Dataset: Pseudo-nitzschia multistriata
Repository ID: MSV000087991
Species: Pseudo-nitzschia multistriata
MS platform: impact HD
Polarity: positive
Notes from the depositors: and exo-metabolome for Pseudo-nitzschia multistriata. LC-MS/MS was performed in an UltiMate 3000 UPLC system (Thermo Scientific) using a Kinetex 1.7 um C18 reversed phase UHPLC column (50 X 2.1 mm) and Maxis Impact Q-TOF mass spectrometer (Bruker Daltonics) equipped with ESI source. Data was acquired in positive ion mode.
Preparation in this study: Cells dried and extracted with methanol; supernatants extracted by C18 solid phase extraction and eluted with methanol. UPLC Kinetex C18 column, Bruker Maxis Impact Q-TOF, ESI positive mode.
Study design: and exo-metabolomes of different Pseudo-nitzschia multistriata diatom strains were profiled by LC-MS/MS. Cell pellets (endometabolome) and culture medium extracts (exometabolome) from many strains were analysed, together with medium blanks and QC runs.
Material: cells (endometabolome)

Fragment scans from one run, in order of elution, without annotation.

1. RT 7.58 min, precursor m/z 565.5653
124.0484 / 3;
281.2783 / 12;
282.2621 / 93;
283.2653 / 19;
284.2657 / 2;
299.2902 / 19;
300.2931 / 5;
309.3107 / 15;
310.2956 / 100;
311.2992 / 20;
312.2995 / 3;
327.3219 / 18;
328.3254 / 5;
565.5659 / 5

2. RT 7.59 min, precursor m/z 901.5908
515.2346 / 5;
531.2365 / 15;
532.2405 / 5;
559.2327 / 12;
560.2338 / 7;
563.2628 / 19;
564.2629 / 6;
589.2440 / 10;
590.2437 / 6;
591.2600 / 100;
592.2613 / 37;
593.2623 / 13;
607.2538 / 30;
608.2584 / 14;
622.2769 / 17;
623.2846 / 47;
624.2889 / 19;
625.2661 / 17;
626.2691 / 5;
869.5656 / 15;
870.5632 / 12;
901.5886 / 34

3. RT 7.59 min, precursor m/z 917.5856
565.1990 / 3;
579.2571 / 5;
583.2090 / 5;
593.1940 / 7;
607.2558 / 2;
625.2216 / 100;
626.2251 / 24;
627.2204 / 8;
639.2823 / 9;
640.2827 / 4;
642.2256 / 9;
643.2325 / 36;
644.2344 / 10;
645.2278 / 3;
903.5243 / 8;
904.5283 / 3;
917.5891 / 9

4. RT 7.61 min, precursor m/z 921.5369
565.1961 / 4;
583.2097 / 5;
593.1945 / 7;
594.1959 / 3;
625.2212 / 100;
626.2247 / 39;
627.2211 / 35;
628.2230 / 11;
642.2253 / 10;
643.2311 / 36;
644.2353 / 16;
645.2305 / 13;
646.2329 / 4;
903.5276 / 8;
904.5297 / 5;
905.5255 / 4;
918.5887 / 2;
921.5371 / 6

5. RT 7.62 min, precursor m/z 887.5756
459.2133 / 5;
473.2299 / 7;
474.2299 / 2;
487.2464 / 4;
488.2456 / 2;
515.2396 / 28;
516.2407 / 9;
547.2637 / 6;
548.2701 / 3;
575.2637 / 100;
576.2667 / 40;
577.2713 / 7;
593.2761 / 4;
869.5576 / 6;
870.5688 / 5;
885.5592 / 7;
887.5766 / 11

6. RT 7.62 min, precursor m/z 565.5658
69.0206 / 2;
113.0219 / 3;
123.0433 / 2;
124.0499 / 8;
139.0786 / 4;
149.1007 / 2;
166.0620 / 3;
281.2769 / 12;
282.2612 / 100;
283.2655 / 17;
284.2672 / 2;
299.2901 / 20;
300.2939 / 5;
309.3124 / 21;
310.2955 / 95;
311.2989 / 22;
312.3001 / 2;
327.3239 / 16;
328.3286 / 7;
563.3793 / 3;
565.5690 / 4

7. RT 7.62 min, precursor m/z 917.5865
565.1997 / 4;
579.2570 / 4;
580.2640 / 3;
583.2091 / 6;
593.1945 / 8;
594.1970 / 2;
607.2524 / 2;
625.2209 / 100;
626.2245 / 24;
627.2195 / 7;
639.2800 / 7;
640.2828 / 2;
642.2232 / 11;
643.2318 / 41;
644.2350 / 9;
645.2283 / 2;
903.5247 / 9;
904.5294 / 4;
917.5851 / 8

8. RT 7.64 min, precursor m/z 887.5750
459.2099 / 7;
460.2113 / 2;
473.2266 / 7;
474.2284 / 3;
487.2443 / 5;
515.2405 / 33;
516.2424 / 13;
517.2478 / 3;
547.2680 / 7;
548.2729 / 3;
575.2632 / 100;
576.2671 / 40;
577.2678 / 8;
593.2743 / 5;
594.2767 / 2;
611.2451 / 2;
869.5657 / 6;
870.5699 / 3;
885.5540 / 5;
887.5697 / 10

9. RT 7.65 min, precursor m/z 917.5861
565.2011 / 5;
579.2591 / 6;
580.2606 / 3;
583.2108 / 5;
593.1941 / 8;
607.2549 / 3;
625.2211 / 100;
626.2244 / 25;
627.2192 / 8;
639.2811 / 8;
640.2844 / 2;
642.2255 / 10;
643.2317 / 37;
644.2347 / 11;
645.2307 / 3;
885.5598 / 4;
903.5286 / 8;
904.5246 / 4;
917.5862 / 8

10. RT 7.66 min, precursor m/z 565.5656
95.0433 / 3;
123.0035 / 3;
124.0479 / 17;
149.0978 / 3;
151.1175 / 4;
177.1000 / 3;
181.0566 / 3;
281.2771 / 20;
282.2620 / 99;
283.2596 / 12;
284.2665 / 5;
299.2909 / 16;
300.2935 / 3;
309.3139 / 14;
310.2949 / 100;
311.2968 / 13;
312.2987 / 4;
327.3247 / 22;
328.3217 / 5;
371.2256 / 3;
563.3597 / 3;
565.5663 / 9

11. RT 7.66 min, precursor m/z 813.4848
97.0213 / 4;
121.0637 / 3;
153.1088 / 3;
230.9726 / 3;
285.2233 / 6;
311.2452 / 5;
333.2223 / 4;
349.2219 / 5;
351.2390 / 4;
353.2496 / 5;
555.2092 / 3;
577.2678 / 9;
582.2560 / 3;
585.4488 / 14;
586.4526 / 8;
587.4631 / 100;
588.4681 / 38;
589.4765 / 6;
809.4565 / 4;
810.4513 / 27;
811.4565 / 12;
813.4841 / 14

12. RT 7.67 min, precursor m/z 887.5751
459.2108 / 6;
460.2156 / 2;
473.2267 / 8;
474.2336 / 3;
487.2440 / 7;
515.2411 / 35;
516.2427 / 11;
547.2651 / 8;
548.2714 / 3;
575.2639 / 100;
576.2673 / 40;
577.2698 / 9;
593.2726 / 3;
611.2504 / 3;
869.5637 / 6;
870.5634 / 4;
885.5658 / 4;
887.5728 / 8

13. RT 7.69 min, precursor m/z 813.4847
123.0785 / 4;
150.0585 / 4;
333.2268 / 4;
351.2396 / 5;
352.2419 / 4;
353.2468 / 5;
555.2238 / 4;
556.2269 / 4;
577.2629 / 9;
578.2659 / 5;
581.2362 / 6;
584.4356 / 6;
585.4453 / 15;
586.4601 / 3;
587.4637 / 100;
588.4628 / 38;
589.4723 / 6;
643.4762 / 4;
809.4570 / 10;
810.4525 / 28;
811.4560 / 15;
813.4823 / 21

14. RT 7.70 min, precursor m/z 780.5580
116.1026 / 5;
118.0831 / 3;
122.0585 / 30;
123.0427 / 2;
123.0633 / 2;
124.0494 / 2;
124.9639 / 3;
184.0449 / 100;
185.0491 / 7;
285.2272 / 7;
311.2442 / 5;
495.2628 / 3;
521.4520 / 3;
551.3232 / 5;
552.3240 / 3;
555.2181 / 12;
607.3940 / 5;
663.4624 / 2;
777.5671 / 2;
778.5742 / 3;
780.5527 / 4

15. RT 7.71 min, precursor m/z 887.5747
124.0514 / 6;
459.2134 / 8;
460.2206 / 5;
473.2265 / 7;
487.2403 / 8;
515.2396 / 30;
516.2396 / 10;
547.2687 / 8;
548.2672 / 5;
575.2639 / 100;
576.2679 / 39;
577.2628 / 8;
591.2574 / 4;
593.2761 / 9;
609.2684 / 4;
611.2566 / 4;
622.0345 / 4;
825.5426 / 3;
869.5699 / 7;
870.5599 / 5;
885.5632 / 38;
887.5697 / 28

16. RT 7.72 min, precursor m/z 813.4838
113.0918 / 3;
123.0459 / 4;
153.1094 / 4;
194.9761 / 4;
285.2259 / 8;
325.1471 / 3;
349.2235 / 5;
351.2375 / 14;
363.1624 / 4;
556.2183 / 6;
577.2606 / 10;
581.2293 / 4;
582.2357 / 7;
585.4498 / 9;
586.4554 / 6;
587.4662 / 100;
588.4696 / 45;
589.4727 / 6;
809.4504 / 13;
810.4576 / 30;
811.4590 / 28;
813.4857 / 23

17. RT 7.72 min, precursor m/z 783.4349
122.0589 / 83;
123.0611 / 10;
124.0494 / 100;
125.0532 / 5;
184.0452 / 91;
185.0485 / 9;
311.2432 / 6;
325.2208 / 8;
439.1970 / 8;
495.2614 / 39;
496.2630 / 9;
551.2466 / 5;
551.3260 / 47;
552.3306 / 16;
555.2195 / 23;
561.4478 / 69;
562.4498 / 12;
607.3913 / 46;
608.3950 / 15;
663.4540 / 33;
664.4610 / 12;
783.4334 / 62

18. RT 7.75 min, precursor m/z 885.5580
124.0476 / 1;
197.0533 / 1;
335.1113 / 1;
487.2440 / 1;
515.2356 / 2;
531.2324 / 1;
547.2651 / 1;
575.2627 / 4;
576.2692 / 2;
583.2549 / 1;
591.2538 / 1;
593.2705 / 1;
595.2589 / 1;
604.2836 / 1;
609.2751 / 2;
663.4523 / 1;
825.5338 / 3;
826.5380 / 1;
827.5547 / 1;
828.5574 / 1;
883.5862 / 1;
885.5583 / 100

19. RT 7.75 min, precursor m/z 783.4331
122.0585 / 58;
123.0607 / 5;
124.0499 / 100;
184.0452 / 78;
185.0484 / 8;
285.2246 / 7;
351.2397 / 6;
439.1990 / 7;
495.2638 / 30;
496.2637 / 9;
551.3253 / 46;
552.3270 / 13;
555.2186 / 16;
561.4472 / 69;
562.4517 / 11;
577.2609 / 6;
607.3895 / 44;
608.3912 / 11;
663.4537 / 29;
664.4559 / 10;
780.5623 / 7;
783.4329 / 63

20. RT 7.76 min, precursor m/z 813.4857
109.0605 / 3;
123.0805 / 4;
124.0475 / 3;
153.1059 / 4;
197.0552 / 4;
259.1890 / 3;
285.2264 / 5;
351.2351 / 6;
353.2504 / 5;
556.2197 / 3;
577.2708 / 12;
579.2773 / 4;
582.2404 / 5;
585.4459 / 12;
586.4601 / 4;
587.4625 / 100;
588.4680 / 40;
589.4718 / 7;
809.4460 / 5;
810.4528 / 26;
811.4541 / 17;
813.4877 / 14

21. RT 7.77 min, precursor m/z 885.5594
575.2642 / 2;
576.2601 / 1;
593.2741 / 1;
825.5385 / 3;
826.5375 / 2;
827.5417 / 1;
885.5592 / 100

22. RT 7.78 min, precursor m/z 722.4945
383.1241 / 2;
439.1975 / 19;
440.1988 / 4;
495.2615 / 86;
496.2628 / 30;
497.2666 / 5;
551.3265 / 100;
552.3308 / 36;
553.3313 / 7;
607.3910 / 81;
608.3943 / 37;
609.3979 / 6;
663.4549 / 52;
664.4583 / 20;
665.4603 / 6;
685.4388 / 6;
686.4383 / 2

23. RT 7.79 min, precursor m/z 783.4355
118.0839 / 6;
122.0586 / 94;
123.0631 / 7;
124.0493 / 90;
184.0457 / 99;
185.0505 / 6;
311.2443 / 8;
351.2383 / 7;
439.1948 / 8;
495.2623 / 40;
496.2627 / 10;
551.3245 / 58;
552.3302 / 13;
555.2181 / 26;
561.4467 / 100;
562.4494 / 18;
577.2673 / 6;
607.3910 / 58;
608.3929 / 14;
663.4570 / 30;
664.4563 / 12;
783.4316 / 80

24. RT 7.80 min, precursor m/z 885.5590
515.2396 / 1;
575.2637 / 1;
576.2675 / 1;
825.5385 / 3;
826.5410 / 3;
827.5325 / 1;
885.5587 / 100

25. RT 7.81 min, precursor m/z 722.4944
383.1281 / 4;
439.1951 / 18;
440.2013 / 5;
495.2600 / 98;
496.2647 / 27;
497.2689 / 6;
551.3266 / 100;
552.3288 / 34;
553.3312 / 7;
607.3903 / 78;
608.3933 / 33;
609.3981 / 6;
663.4565 / 42;
664.4568 / 17;
665.4579 / 4;
685.4369 / 8

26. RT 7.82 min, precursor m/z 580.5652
310.2588 / 100;
311.2621 / 21;
344.3393 / 10;
345.3433 / 2;
562.5543 / 12;
563.5579 / 5

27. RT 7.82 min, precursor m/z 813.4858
153.1050 / 5;
197.0539 / 7;
285.2259 / 6;
299.2424 / 6;
351.2392 / 14;
352.2384 / 6;
359.2429 / 7;
509.4599 / 5;
555.2173 / 8;
575.2465 / 6;
577.2625 / 8;
579.2782 / 7;
581.2355 / 6;
585.4456 / 16;
586.4556 / 7;
587.4606 / 100;
588.4657 / 46;
589.4634 / 9;
809.4504 / 11;
810.4494 / 49;
811.4548 / 30;
813.4777 / 17

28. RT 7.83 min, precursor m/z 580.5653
310.2588 / 100;
311.2622 / 19;
344.3392 / 9;
345.3434 / 2;
562.5543 / 12;
563.5587 / 4

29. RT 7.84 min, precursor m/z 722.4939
383.1310 / 3;
439.1964 / 18;
440.1966 / 4;
495.2607 / 94;
496.2649 / 31;
497.2679 / 3;
551.3261 / 100;
552.3299 / 37;
553.3350 / 7;
607.3907 / 85;
608.3947 / 41;
609.3988 / 6;
663.4558 / 44;
664.4601 / 26;
665.4655 / 5;
685.4406 / 6;
686.4465 / 2

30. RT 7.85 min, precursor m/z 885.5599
124.0494 / 3;
224.1347 / 2;
495.2291 / 2;
525.2339 / 2;
568.2527 / 2;
569.2356 / 5;
570.2405 / 2;
575.2611 / 4;
591.2607 / 2;
592.2560 / 2;
607.2578 / 2;
608.2504 / 3;
609.2783 / 3;
611.2488 / 6;
612.2634 / 2;
613.2692 / 3;
825.5533 / 4;
827.5455 / 3;
846.5662 / 2;
847.5446 / 2;
883.5445 / 2;
885.5616 / 100

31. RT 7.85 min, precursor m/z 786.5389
122.0586 / 53;
123.0618 / 9;
124.0496 / 94;
125.0527 / 8;
194.9752 / 11;
325.2222 / 4;
351.2389 / 7;
439.1974 / 5;
495.2597 / 30;
496.2595 / 7;
551.3250 / 39;
552.3286 / 10;
555.2195 / 8;
561.4470 / 100;
562.4517 / 34;
563.4529 / 6;
607.3920 / 44;
608.3931 / 18;
663.4555 / 23;
664.4554 / 11;
783.4357 / 36;
784.4354 / 21

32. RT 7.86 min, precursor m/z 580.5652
310.2589 / 100;
311.2614 / 21;
312.2639 / 2;
344.3394 / 9;
345.3425 / 2;
562.5533 / 12;
563.5584 / 4;
580.5660 / 3

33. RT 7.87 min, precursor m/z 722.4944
383.1288 / 3;
439.1951 / 17;
440.2026 / 5;
495.2620 / 92;
496.2657 / 27;
497.2680 / 5;
551.3259 / 100;
552.3304 / 33;
553.3294 / 6;
607.3918 / 79;
608.3948 / 33;
609.3944 / 8;
663.4563 / 42;
664.4576 / 21;
665.4634 / 6;
685.4375 / 8

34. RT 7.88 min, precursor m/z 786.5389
122.0585 / 60;
123.0598 / 7;
124.0494 / 100;
184.0457 / 7;
194.9750 / 8;
351.2372 / 8;
439.1945 / 7;
495.2624 / 39;
496.2650 / 11;
551.3253 / 40;
552.3304 / 17;
555.2205 / 13;
561.4480 / 100;
562.4500 / 36;
563.4567 / 6;
577.2670 / 7;
607.3909 / 38;
608.3936 / 17;
663.4562 / 27;
664.4576 / 14;
783.4365 / 37;
784.4363 / 19

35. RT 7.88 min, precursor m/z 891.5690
124.0496 / 19;
423.2076 / 20;
495.2350 / 11;
510.2111 / 8;
525.2481 / 7;
568.2210 / 12;
568.2634 / 9;
569.2384 / 36;
570.2516 / 29;
571.2551 / 39;
572.2546 / 15;
611.2534 / 26;
612.2551 / 100;
613.2625 / 80;
614.2648 / 20;
847.5688 / 14;
848.5781 / 9;
849.5601 / 17;
887.5766 / 12;
888.5773 / 41;
889.5822 / 13;
891.5665 / 56

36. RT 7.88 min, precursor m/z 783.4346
118.0857 / 6;
122.0586 / 61;
124.0493 / 63;
184.0450 / 100;
185.0478 / 6;
311.2442 / 4;
325.2207 / 4;
351.2368 / 4;
495.2582 / 24;
496.2670 / 6;
551.3260 / 31;
552.3309 / 5;
555.2175 / 17;
556.2219 / 7;
561.4482 / 64;
562.4514 / 9;
607.3925 / 31;
608.3956 / 9;
663.4530 / 26;
664.4587 / 6;
781.5549 / 4;
783.4347 / 60

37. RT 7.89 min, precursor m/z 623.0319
289.9255 / 7;
290.9098 / 4;
331.9402 / 10;
351.9469 / 7;
353.9428 / 4;
393.9606 / 22;
413.9680 / 13;
415.9633 / 13;
455.9812 / 16;
457.9790 / 5;
475.9864 / 20;
477.9831 / 37;
478.9876 / 5;
540.0027 / 90;
541.0054 / 11;
558.0150 / 32;
559.0164 / 5;
623.0319 / 100

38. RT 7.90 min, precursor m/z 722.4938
383.1294 / 2;
439.1967 / 15;
440.1991 / 4;
495.2601 / 97;
496.2642 / 32;
497.2661 / 4;
551.3261 / 100;
552.3296 / 33;
553.3336 / 8;
607.3903 / 77;
608.3932 / 29;
609.3964 / 5;
663.4554 / 45;
664.4600 / 20;
665.4714 / 4;
685.4373 / 8

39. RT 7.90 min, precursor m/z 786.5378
122.0588 / 55;
124.0497 / 81;
194.9770 / 7;
325.2177 / 8;
351.2372 / 6;
439.1942 / 7;
495.2623 / 25;
496.2629 / 11;
551.3265 / 32;
552.3262 / 14;
555.2170 / 11;
556.2280 / 6;
561.4455 / 100;
562.4517 / 28;
563.4543 / 8;
577.2600 / 7;
607.3902 / 41;
608.3962 / 16;
663.4569 / 27;
664.4547 / 12;
783.4327 / 39;
784.4349 / 19

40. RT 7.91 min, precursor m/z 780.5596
116.1044 / 4;
118.0839 / 3;
122.0590 / 22;
124.9623 / 2;
184.0450 / 100;
185.0489 / 5;
311.2433 / 3;
551.3262 / 3;
555.2180 / 8;
607.3915 / 3;
780.5585 / 3

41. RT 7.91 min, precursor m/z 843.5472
180.0745 / 5;
186.1207 / 3;
211.1777 / 3;
285.2260 / 6;
286.2276 / 4;
311.2410 / 3;
313.2642 / 3;
390.9889 / 3;
492.2052 / 3;
495.4308 / 3;
503.2397 / 57;
504.2460 / 19;
505.2475 / 4;
521.2557 / 15;
522.2482 / 6;
565.2444 / 100;
566.2460 / 46;
567.2448 / 6;
591.1841 / 3;
614.4836 / 5;
841.5438 / 4;
843.5437 / 9

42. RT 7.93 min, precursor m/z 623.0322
289.9266 / 6;
331.9390 / 8;
351.9479 / 8;
353.9431 / 6;
373.9558 / 4;
393.9595 / 22;
395.9539 / 4;
413.9677 / 16;
415.9641 / 12;
455.9805 / 18;
457.9775 / 6;
475.9872 / 20;
477.9838 / 37;
478.9846 / 4;
540.0021 / 95;
541.0046 / 11;
558.0136 / 34;
623.0317 / 100

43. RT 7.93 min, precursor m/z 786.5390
122.0588 / 63;
123.0591 / 7;
124.0496 / 99;
125.0520 / 7;
194.9766 / 9;
325.2203 / 8;
351.2345 / 8;
495.2596 / 32;
496.2619 / 13;
551.2479 / 6;
551.3261 / 42;
552.3263 / 18;
555.2198 / 10;
561.4463 / 100;
562.4495 / 38;
563.4576 / 12;
607.3904 / 38;
608.3916 / 16;
663.4556 / 24;
664.4603 / 14;
783.4369 / 45;
784.4374 / 20

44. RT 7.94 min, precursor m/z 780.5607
118.0859 / 4;
122.0580 / 16;
184.0453 / 100;
185.0481 / 6;
285.2251 / 2;
551.3234 / 3;
555.2191 / 9;
556.2200 / 3;
607.3923 / 3;
780.5515 / 5

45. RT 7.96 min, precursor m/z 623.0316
287.9305 / 3;
289.9275 / 4;
329.9437 / 4;
331.9406 / 9;
351.9493 / 7;
353.9438 / 5;
373.9535 / 4;
393.9607 / 19;
395.9578 / 4;
413.9670 / 13;
415.9639 / 13;
455.9811 / 15;
457.9788 / 5;
475.9885 / 17;
477.9834 / 32;
540.0030 / 85;
541.0068 / 9;
558.0147 / 31;
559.0154 / 4;
623.0321 / 100

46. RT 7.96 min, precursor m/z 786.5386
122.0588 / 77;
123.0608 / 10;
124.0496 / 100;
125.0527 / 7;
194.9759 / 14;
351.2372 / 7;
439.1965 / 7;
495.2599 / 32;
496.2656 / 11;
551.2478 / 8;
551.3256 / 50;
552.3289 / 14;
555.2172 / 15;
561.4470 / 98;
562.4500 / 35;
563.4583 / 14;
607.3904 / 43;
608.3956 / 19;
663.4553 / 28;
664.4565 / 12;
783.4359 / 42;
784.4393 / 27

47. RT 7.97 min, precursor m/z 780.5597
118.0844 / 4;
122.0583 / 20;
124.0487 / 2;
124.9628 / 3;
184.0451 / 100;
185.0489 / 5;
285.2268 / 2;
495.2584 / 2;
555.2206 / 6;
556.2179 / 2;
607.3920 / 3;
780.5568 / 4

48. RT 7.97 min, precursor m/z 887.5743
124.0484 / 5;
531.2275 / 3;
533.2527 / 4;
547.2625 / 3;
549.2471 / 5;
564.2735 / 3;
575.2606 / 5;
576.2687 / 4;
589.2424 / 2;
591.2606 / 18;
592.2609 / 8;
593.2695 / 11;
594.2750 / 2;
608.2664 / 8;
609.2695 / 29;
610.2714 / 11;
611.2844 / 2;
622.0303 / 4;
827.5573 / 6;
828.5439 / 3;
885.5611 / 7;
887.5717 / 100

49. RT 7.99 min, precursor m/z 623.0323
287.9308 / 4;
289.9258 / 7;
331.9405 / 10;
333.9346 / 4;
351.9478 / 8;
353.9420 / 4;
393.9597 / 19;
395.9586 / 4;
413.9670 / 11;
415.9644 / 13;
455.9805 / 18;
457.9762 / 5;
475.9865 / 20;
477.9841 / 34;
540.0038 / 90;
541.0056 / 9;
558.0145 / 28;
559.0180 / 4;
623.0316 / 100

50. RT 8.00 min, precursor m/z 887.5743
515.2419 / 5;
531.2382 / 3;
533.2549 / 3;
547.2667 / 14;
548.2707 / 3;
549.2483 / 5;
563.2646 / 3;
575.2618 / 22;
576.2661 / 8;
577.2661 / 3;
591.2596 / 27;
592.2618 / 7;
593.2780 / 3;
608.2581 / 10;
609.2685 / 42;
610.2767 / 11;
611.2792 / 3;
622.0201 / 3;
827.5490 / 5;
885.4821 / 3;
885.5543 / 5;
887.5729 / 100

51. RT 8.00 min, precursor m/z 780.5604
86.0516 / 3;
116.1053 / 3;
118.0834 / 3;
122.0587 / 22;
124.9631 / 4;
184.0452 / 100;
185.0498 / 5;
311.2475 / 2;
495.2596 / 3;
551.3251 / 2;
555.2162 / 7;
607.3871 / 3

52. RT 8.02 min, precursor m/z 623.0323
287.9296 / 4;
289.9263 / 5;
331.9402 / 11;
351.9471 / 10;
353.9426 / 5;
373.9530 / 5;
393.9600 / 21;
395.9567 / 4;
411.9711 / 4;
413.9666 / 11;
415.9644 / 13;
455.9801 / 18;
457.9782 / 6;
475.9879 / 22;
477.9841 / 33;
478.9844 / 5;
540.0035 / 100;
541.0068 / 10;
558.0131 / 32;
623.0318 / 100

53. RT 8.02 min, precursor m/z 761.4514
102.0862 / 5;
184.0454 / 5;
285.2292 / 2;
325.2223 / 18;
326.2291 / 4;
535.4308 / 100;
536.4358 / 32;
537.4324 / 6;
551.2493 / 8;
552.2475 / 3;
577.4475 / 3;
607.3950 / 2;
663.4625 / 2;
761.4521 / 9

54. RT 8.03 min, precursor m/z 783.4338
118.0845 / 5;
122.0587 / 64;
123.0609 / 6;
124.0502 / 55;
184.0454 / 100;
185.0481 / 11;
311.2453 / 5;
325.2181 / 6;
351.2334 / 4;
495.2613 / 22;
496.2636 / 4;
551.3234 / 25;
552.3268 / 8;
555.2186 / 14;
561.4476 / 46;
562.4537 / 9;
607.3904 / 27;
608.3953 / 9;
663.4543 / 15;
664.4619 / 7;
780.5541 / 5;
783.4341 / 61

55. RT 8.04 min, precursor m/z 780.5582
118.0853 / 4;
122.0588 / 21;
124.9622 / 3;
184.0454 / 100;
185.0496 / 7;
555.2183 / 11;
780.5620 / 4

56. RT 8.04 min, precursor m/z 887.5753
124.0505 / 7;
235.1091 / 3;
487.2354 / 5;
515.2415 / 13;
516.2531 / 8;
531.2395 / 5;
547.2673 / 38;
548.2701 / 11;
575.2623 / 100;
576.2659 / 37;
577.2650 / 7;
578.2531 / 4;
591.2571 / 11;
592.2674 / 4;
606.2377 / 3;
608.2579 / 8;
609.2702 / 23;
610.2714 / 8;
622.0209 / 4;
885.5036 / 5;
885.5609 / 14;
887.5695 / 28

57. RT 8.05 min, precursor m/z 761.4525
102.0864 / 11;
184.0468 / 4;
230.9689 / 3;
285.2260 / 5;
325.2209 / 14;
326.2252 / 4;
495.2620 / 5;
535.4302 / 100;
536.4331 / 34;
537.4388 / 6;
551.2474 / 12;
551.3264 / 5;
552.2495 / 3;
577.4468 / 2;
607.3906 / 3;
663.4568 / 3;
761.4530 / 9

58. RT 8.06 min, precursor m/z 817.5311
158.1248 / 1;
184.0434 / 2;
285.2261 / 2;
311.2454 / 3;
336.9540 / 1;
353.2556 / 1;
372.9773 / 2;
374.9861 / 1;
383.1740 / 1;
583.1719 / 1;
587.4675 / 5;
588.4651 / 9;
589.4772 / 4;
590.4861 / 2;
591.1713 / 1;
593.2863 / 1;
609.2010 / 2;
757.5131 / 6;
758.5117 / 4;
814.4792 / 2;
815.5243 / 1;
817.5303 / 100

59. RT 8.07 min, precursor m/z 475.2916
97.0223 / 7;
123.0406 / 7;
124.0482 / 6;
137.0648 / 7;
138.0617 / 5;
139.0387 / 7;
173.0941 / 5;
179.0793 / 4;
181.0528 / 6;
251.0252 / 89;
252.0307 / 10;
269.0378 / 5;
307.0945 / 100;
308.0959 / 17;
325.1003 / 4;
363.1617 / 66;
364.1625 / 4;
419.2267 / 6;
473.3376 / 24;
475.2944 / 4

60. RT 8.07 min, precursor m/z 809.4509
184.0450 / 41;
185.0471 / 3;
194.9760 / 4;
230.9644 / 3;
270.9699 / 2;
285.2283 / 4;
299.2382 / 2;
313.2660 / 4;
329.0159 / 3;
353.2563 / 4;
553.2102 / 2;
555.2184 / 16;
556.2209 / 4;
581.2342 / 8;
582.2341 / 6;
583.2527 / 6;
585.4481 / 6;
587.4620 / 30;
588.4676 / 6;
806.5741 / 3;
807.4403 / 2;
809.4526 / 100

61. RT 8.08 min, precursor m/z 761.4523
102.0866 / 12;
123.0794 / 2;
184.0467 / 3;
230.9715 / 2;
248.9815 / 2;
285.2250 / 3;
325.2223 / 14;
326.2238 / 3;
495.2648 / 4;
535.4293 / 100;
536.4355 / 25;
537.4391 / 6;
551.2476 / 9;
551.3289 / 3;
552.2455 / 3;
607.3920 / 4;
608.3954 / 2;
663.4601 / 3;
761.4523 / 14

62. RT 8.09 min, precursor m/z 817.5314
123.0416 / 2;
184.0467 / 3;
211.0702 / 2;
285.2244 / 5;
311.2402 / 3;
312.2440 / 2;
313.2550 / 2;
357.1569 / 2;
372.9808 / 5;
583.1785 / 3;
587.4596 / 6;
588.4683 / 15;
589.4763 / 5;
590.4786 / 3;
593.2756 / 2;
609.2121 / 2;
757.5089 / 5;
758.5120 / 6;
759.5123 / 2;
814.4716 / 2;
815.5051 / 3;
817.5316 / 100

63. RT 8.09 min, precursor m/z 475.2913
97.0224 / 7;
109.0607 / 6;
111.0397 / 3;
123.0052 / 6;
123.0443 / 6;
124.0485 / 12;
131.0376 / 4;
167.0397 / 4;
173.0504 / 4;
251.0241 / 60;
252.0315 / 12;
259.0997 / 4;
265.0826 / 3;
269.0389 / 7;
292.0548 / 3;
307.0935 / 100;
308.0956 / 12;
363.1605 / 77;
364.1663 / 15;
419.2232 / 4;
473.3471 / 11;
475.2867 / 8
